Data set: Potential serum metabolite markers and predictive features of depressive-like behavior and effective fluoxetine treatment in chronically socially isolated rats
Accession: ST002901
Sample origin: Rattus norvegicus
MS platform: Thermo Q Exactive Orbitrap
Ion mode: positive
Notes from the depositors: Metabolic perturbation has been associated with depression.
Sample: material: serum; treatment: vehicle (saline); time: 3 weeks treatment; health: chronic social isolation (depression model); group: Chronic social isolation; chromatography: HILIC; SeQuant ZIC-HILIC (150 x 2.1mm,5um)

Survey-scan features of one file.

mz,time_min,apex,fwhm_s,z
60.0446,3.78,7.0e5,39,-
272.2939,3.78,6.9e5,26,-
83.0572,3.78,6.2e5,13,-
144.0653,3.78,4.0e5,23,-
144.9818,3.83,1.3e6,49,-
244.2631,3.83,9.4e5,16,-
228.2314,3.83,7.7e5,13,-
61.0517,3.83,5.0e5,13,-
60.0429,3.83,2.2e5,13,-
221.1449,3.89,1.2e6,13,-
256.0906,3.89,9.9e5,13,-
191.0627,3.89,3.2e5,13,-
148.0423,3.89,2.4e5,13,-
162.0547,3.89,2.3e5,23,-
122.0962,3.89,2.0e5,55,-
149.0707,3.89,1.9e5,13,-
71.0847,3.89,1.9e5,16,-
91.0530,3.89,1.6e5,19,-
126.0548,3.89,1.3e5,16,-
147.0914,3.94,1.0e6,16,-
257.1123,3.94,7.5e5,13,-
224.1033,3.94,6.5e5,13,-
120.0805,3.94,5.8e5,13,-
105.0690,3.94,5.5e5,10,-
77.0377,3.94,5.0e5,16,-
112.0503,3.94,3.6e5,19,-
154.0607,3.94,2.7e5,10,-
103.0530,3.94,2.2e5,10,-
105.0666,3.94,1.8e5,16,-
115.0499,4.00,8.1e5,10,-
64.0158,4.05,5.0e5,45,-
288.2883,4.05,4.5e5,16,-
165.0461,4.10,1.6e6,13,-
151.0305,4.10,1.2e6,13,-
237.1051,4.10,1.2e6,10,-
60.0229,4.10,1.0e6,13,-
444.4029,4.10,9.8e5,10,-
165.0276,4.10,9.0e5,13,-
240.0793,4.10,8.6e5,10,-
140.0258,4.10,8.5e5,13,-
115.0531,4.10,8.4e5,13,-
115.0540,4.10,8.1e5,10,-
154.0228,4.10,7.8e5,13,-
129.0696,4.10,7.4e5,13,-
141.0098,4.10,7.2e5,13,-
153.0694,4.10,6.9e5,13,-
191.0431,4.10,6.8e5,13,-
154.0773,4.10,5.9e5,10,-
167.0068,4.10,5.3e5,13,-
118.0648,4.10,4.6e5,26,-
138.9942,4.10,3.9e5,10,-
143.0851,4.10,3.0e5,10,-
79.0289,4.10,2.8e5,239,-
130.0773,4.10,2.3e5,13,-
177.0461,4.10,2.1e5,16,-
101.0708,4.10,1.8e5,72,-
143.0069,4.10,1.2e5,13,-
402.3564,4.16,1.1e6,13,-
83.0649,4.16,1.4e5,16,-
103.0693,4.16,9.1e4,43,-
286.3097,4.27,1.0e6,16,-
517.3292,4.27,7.1e5,23,1
267.1156,4.27,4.7e5,23,-
74.0963,4.27,3.9e5,39,-
402.1305,4.27,2.9e5,13,-
500.3027,4.32,7.0e5,20,1
154.0682,4.32,6.0e5,13,-
205.1332,4.32,4.8e5,17,-
464.2817,4.32,4.8e5,23,1
482.2920,4.32,2.1e5,20,1
75.5749,4.32,1.7e5,13,-
253.0861,4.32,1.6e5,23,-
332.3154,4.32,1.3e5,13,-
372.3466,4.32,1.3e5,17,-
531.3088,4.32,1.0e5,17,-
83.0808,4.32,7.0e4,36,-
375.3366,4.38,2.4e5,13,-
253.1139,4.38,1.7e5,17,-
74.0589,4.38,9.7e4,17,-
214.2160,4.38,9.1e4,20,-
132.0805,4.38,8.8e4,23,-
63.2740,4.38,8.7e4,20,-
188.2005,4.43,6.9e5,13,-
256.2626,4.43,6.9e5,13,1
79.5735,4.43,3.3e5,13,-
505.1922,4.43,2.7e5,16,-
340.2816,4.43,2.6e5,13,-
235.0891,4.43,1.7e5,23,1
300.2889,4.43,1.3e5,27,-
198.2203,4.43,9.5e4,13,-
90.5800,4.43,8.6e4,13,-
137.0455,4.43,8.4e4,23,-
180.0473,4.43,7.9e4,20,-
236.0217,4.43,6.8e4,16,-
70.0650,4.43,6.8e4,20,-
79.8244,4.43,6.8e4,13,-
139.1226,4.43,5.2e4,20,-
161.1070,4.43,4.5e4,23,-
400.1146,4.49,8.1e5,73,-
68.5672,4.49,5.8e5,13,-
462.4138,4.49,4.4e5,13,-
244.2265,4.49,4.0e5,30,1
179.1176,4.49,3.8e5,20,-
64.0159,4.49,3.2e5,70,-
74.0592,4.49,2.4e5,13,-
402.1113,4.49,2.1e5,80,-
178.1334,4.49,1.8e5,13,-
132.0442,4.49,1.6e5,20,-
366.3358,4.49,1.5e5,36,-
83.0676,4.49,1.3e5,17,-
304.2843,4.49,1.1e5,13,-
430.3521,4.49,6.5e4,13,-
91.9499,4.49,6.2e4,20,-
82.0525,4.49,5.9e4,77,-
141.1020,4.49,5.8e4,23,-
71.0846,4.49,5.7e4,20,-
247.0382,4.49,5.3e4,17,-
135.0630,4.54,7.7e5,10,1
260.2576,4.54,2.0e5,27,-
186.2213,4.54,1.9e5,17,-
449.2457,4.54,1.6e5,36,-
244.2629,4.54,1.4e5,20,-
416.3722,4.54,1.1e5,30,-
196.1691,4.54,8.2e4,26,-
272.1233,4.54,4.8e4,20,-
423.1935,4.54,4.1e4,17,-
402.3202,4.60,2.2e5,17,-
279.1152,4.60,1.5e5,16,-
72.5658,4.60,4.3e4,13,-
95.0560,4.60,2.1e4,33,-
175.0862,4.65,8.1e5,20,1
434.3827,4.65,7.1e5,16,1
151.0863,4.65,6.1e5,20,1
248.0692,4.65,6.0e5,20,1
239.1204,4.65,5.0e5,16,1
268.1031,4.65,4.6e5,13,-
138.1274,4.65,3.3e5,17,-
478.1047,4.65,2.8e5,13,1
708.1395,4.65,2.3e5,17,1
231.0427,4.65,2.2e5,13,-
329.1091,4.65,2.1e5,16,-
118.0649,4.65,2.0e5,27,-
418.3149,4.65,1.7e5,13,-
312.1291,4.65,1.7e5,13,-
247.2398,4.65,1.7e5,13,-
401.1180,4.65,1.7e5,73,-
228.2319,4.65,1.5e5,16,-
498.2869,4.65,1.5e5,27,1
106.0649,4.65,1.4e5,20,-
290.2510,4.65,1.2e5,13,-
515.3135,4.65,1.2e5,33,1
461.0777,4.65,1.1e5,13,-
369.3827,4.65,1.1e5,13,-
180.0876,4.65,1.1e5,13,-
221.1279,4.65,8.1e4,17,-
480.2756,4.65,5.8e4,20,-
462.2661,4.65,5.8e4,17,-
253.0245,4.65,5.6e4,17,-
344.3150,4.65,4.5e4,13,-
157.0757,4.65,4.4e4,13,-
440.3721,4.65,3.4e4,13,-
103.0630,4.65,2.7e4,23,-
136.1119,4.65,2.0e4,63,-
105.0444,4.65,1.9e4,23,-
144.9819,4.71,1.3e6,57,-
374.2889,4.71,1.3e6,17,1
88.0391,4.71,6.4e5,56,1
83.0579,4.71,4.3e5,67,-
151.1226,4.71,2.5e5,13,-
150.1274,4.71,2.4e5,13,-
136.0390,4.71,1.8e5,20,-
134.0652,4.71,1.1e5,13,-
154.0495,4.71,9.2e4,23,-
276.2528,4.71,7.3e4,17,-
135.0570,4.71,6.6e4,17,-
118.1224,4.71,6.4e4,36,-
234.0058,4.71,6.3e4,20,-
245.0911,4.71,5.8e4,20,-
71.0127,4.71,5.2e4,33,-
156.0417,4.71,3.7e4,27,-
201.2405,4.71,2.2e4,23,-
183.0914,4.71,1.7e4,27,-
190.1335,4.76,1.0e5,13,-
331.2117,4.76,6.5e4,30,-
220.0820,4.76,2.0e4,30,-
121.0394,4.82,4.6e5,10,1
297.1005,4.82,1.8e5,20,-
232.2265,4.82,1.7e5,13,-
184.0965,4.82,1.4e5,20,-
191.0811,4.82,1.4e5,17,-
262.2224,4.82,1.0e5,13,-
227.1383,4.82,6.5e4,43,-
140.0471,4.82,5.7e4,13,-
242.2472,4.82,3.8e4,23,-
286.1212,4.82,3.8e4,17,-
159.1236,4.82,3.0e4,23,-
105.9532,4.82,1.8e4,77,-
372.3461,4.88,2.2e5,17,1
137.0456,4.88,1.8e5,13,-
209.0722,4.88,6.1e4,23,-
